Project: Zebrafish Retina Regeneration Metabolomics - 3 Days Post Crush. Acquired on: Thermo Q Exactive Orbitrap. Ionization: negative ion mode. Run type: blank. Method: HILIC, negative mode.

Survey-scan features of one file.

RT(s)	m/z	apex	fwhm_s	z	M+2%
3	124.007	1.2e6	5	-	-
4	116.928	6.0e7	5	-	-
4	117.928	6.7e6	3	-	-
5	130.956	4.7e5	17	-	-
6	116.928	6.0e7	9	-	-
6	117.928	6.5e6	9	-	-
11	158.939	5.1e7	4	-	-
13	117.928	6.0e6	7	-	-
14	159.939	6.0e6	10	-	-
14	99.925	9.2e5	6	-	-
14	132.923	6.0e5	7	-	-
15	116.928	5.7e7	7	-	-
22	116.928	5.1e7	12	-	-
22	155.001	3.5e6	6	-	-
22	130.956	3.9e5	7	-	-
23	99.925	7.8e5	15	-	-
25	159.939	5.5e6	9	-	-
26	134.894	1.5e6	6	-	-
29	132.923	4.8e5	5	-	-
29	116.930	3.0e5	9	-	-
31	117.928	5.4e6	9	-	-
32	116.928	4.9e7	17	-	-
32	159.939	5.1e6	9	-	-
32	155.001	3.7e6	13	-	-
34	116.928	4.7e7	3	-	-
34	265.149	3.8e5	4	-	-
39	130.956	3.4e5	18	-	-
39	313.079	2.6e5	5	-	-
40	239.060	4.1e6	4	1	10
40	240.060	6.1e5	4	-	-
41	297.048	2.6e5	4	-	-
42	165.040	2.7e6	4	-	-
42	225.062	9.3e5	4	-	-
42	132.923	4.8e5	22	-	-
42	133.076	3.3e5	22	-	-
42	166.040	2.4e5	4	-	-
44	158.938	4.4e7	25	-	-
44	159.939	4.8e6	13	-	-
44	283.265	1.5e6	196	-	-
44	223.029	1.3e6	6	1	9
